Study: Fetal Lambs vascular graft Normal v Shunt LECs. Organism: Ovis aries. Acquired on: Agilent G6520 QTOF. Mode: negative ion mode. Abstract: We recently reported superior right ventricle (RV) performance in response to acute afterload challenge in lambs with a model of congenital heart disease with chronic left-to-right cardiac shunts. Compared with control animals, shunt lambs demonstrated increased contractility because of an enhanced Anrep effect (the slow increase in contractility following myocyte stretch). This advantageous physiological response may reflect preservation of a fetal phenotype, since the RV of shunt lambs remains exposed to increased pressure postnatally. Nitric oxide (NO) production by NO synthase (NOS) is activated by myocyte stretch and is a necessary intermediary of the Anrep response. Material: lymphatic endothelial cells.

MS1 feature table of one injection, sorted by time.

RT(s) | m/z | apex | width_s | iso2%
1572 | 519.848 | 1.1e3 | 72 | -
1572 | 222.027 | 1.1e3 | 36 | -
1572 | 282.254 | 1.1e3 | 15 | -
1572 | 354.849 | 9.9e2 | 13 | -
1573 | 194.884 | 1.7e3 | 7 | -
1573 | 372.871 | 1.1e3 | 10 | -
1573 | 372.965 | 1.1e3 | 181 | -
1573 | 227.199 | 9.6e2 | 33 | -
1573 | 325.184 | 9.6e2 | 25 | -
1573 | 1031.015 | 9.5e2 | 74 | -
1573 | 498.875 | 9.2e2 | 69 | -
1574 | 458.826 | 1.2e3 | 12 | -
1574 | 256.897 | 1.1e3 | 48 | -
1575 | 161.004 | 1.0e3 | 20 | -
1576 | 438.854 | 1.5e3 | 5 | -
1576 | 196.881 | 1.3e3 | 8 | -
1576 | 477.840 | 1.1e3 | 48 | -
1576 | 413.852 | 1.1e3 | 33 | -
1578 | 350.843 | 9.9e2 | 43 | -
1578 | 256.901 | 9.9e2 | 9 | -
1578 | 596.811 | 8.9e2 | 11 | -
1579 | 457.831 | 1.7e3 | 157 | -
1579 | 436.864 | 1.7e3 | 27 | -
1580 | 193.029 | 1.9e3 | 11 | -
1580 | 233.041 | 1.1e3 | 34 | -
1580 | 399.862 | 1.0e3 | 40 | -
1581 | 276.959 | 1.5e3 | 21 | -
1581 | 318.903 | 1.2e3 | 18 | -
1581 | 134.972 | 1.1e3 | 24 | -
1582 | 218.925 | 1.1e3 | 22 | -
1582 | 372.875 | 9.2e2 | 8 | -
1583 | 656.790 | 1.3e3 | 59 | -
1583 | 579.814 | 1.3e3 | 52 | -
1584 | 536.806 | 1.7e3 | 99 | -
1584 | 192.993 | 1.3e3 | 8 | -
1584 | 176.980 | 8.7e2 | 6 | -
1585 | 432.927 | 2.4e3 | 67 | -
1585 | 253.024 | 1.3e3 | 27 | -
1585 | 318.905 | 1.1e3 | 6 | -
1585 | 355.958 | 1.1e3 | 17 | -
1585 | 172.830 | 1.1e3 | 80 | -
1585 | 1062.018 | 9.0e2 | 95 | -
1586 | 259.920 | 1.1e3 | 43 | -
1586 | 138.939 | 9.0e2 | 9 | -
1587 | 780.027 | 1.7e3 | 152 | -
1587 | 251.017 | 1.1e3 | 49 | -
1588 | 196.885 | 1.6e3 | 25 | -
1588 | 410.855 | 1.5e3 | 79 | -
1589 | 192.887 | 1.5e3 | 6 | -
1590 | 533.810 | 1.3e3 | 63 | -
1590 | 519.855 | 1.1e3 | 7 | -
1591 | 430.834 | 1.3e3 | 14 | -
1591 | 170.832 | 1.2e3 | 50 | -
1591 | 250.016 | 9.0e2 | 17 | -
1592 | 194.881 | 1.9e3 | 24 | -
1592 | 510.909 | 1.3e3 | 63 | -
1592 | 201.024 | 1.1e3 | 18 | -
1592 | 415.871 | 1.1e3 | 16 | -
1592 | 264.034 | 1.0e3 | 11 | -
1592 | 173.076 | 1.0e3 | 235 | -
1592 | 372.965 | 9.3e2 | 23 | -
1593 | 458.834 | 1.4e3 | 12 | -
1593 | 638.781 | 1.2e3 | 262 | -
1594 | 413.850 | 1.2e3 | 7 | -
1595 | 438.857 | 1.5e3 | 33 | -
1595 | 577.817 | 1.3e3 | 259 | -
1596 | 233.924 | 2.0e3 | 68 | -
1596 | 500.847 | 1.9e3 | 54 | -
1597 | 276.965 | 1.9e3 | 20 | -
1597 | 354.854 | 1.5e3 | 68 | -
1597 | 458.830 | 1.4e3 | 13 | -
1597 | 416.877 | 1.2e3 | 8 | -
1597 | 138.938 | 1.1e3 | 38 | -
1597 | 205.016 | 1.0e3 | 24 | -
1598 | 358.878 | 1.6e3 | 101 | -
1598 | 517.850 | 1.5e3 | 228 | -
1598 | 430.843 | 1.3e3 | 6 | -
1599 | 439.872 | 1.3e3 | 25 | -
1599 | 455.834 | 1.3e3 | 148 | -
1599 | 519.847 | 1.2e3 | 18 | -
1599 | 380.907 | 9.4e2 | 14 | -
1599 | 520.849 | 8.9e2 | 18 | -
1599 | 501.838 | 8.7e2 | 25 | -
1600 | 318.898 | 1.6e3 | 14 | -
1600 | 416.868 | 1.0e3 | 12 | -
1600 | 300.993 | 9.9e2 | 11 | -
1601 | 278.943 | 1.4e3 | 42 | -
1601 | 430.837 | 1.3e3 | 7 | -
1601 | 355.958 | 1.1e3 | 13 | -
1601 | 210.924 | 9.0e2 | 18 | -
1602 | 233.926 | 1.9e3 | 9 | -
1602 | 594.775 | 1.2e3 | 164 | -
1602 | 171.138 | 1.2e3 | 39 | -
1602 | 372.866 | 9.9e2 | 11 | -
1602 | 209.005 | 9.7e2 | 29 | -
1602 | 325.184 | 9.1e2 | 25 | -
1603 | 254.902 | 2.2e3 | 217 | -
1603 | 98.952 | 1.2e3 | 29 | -
1603 | 256.236 | 1.2e3 | 54 | -
1603 | 168.964 | 1.2e3 | 56 | -
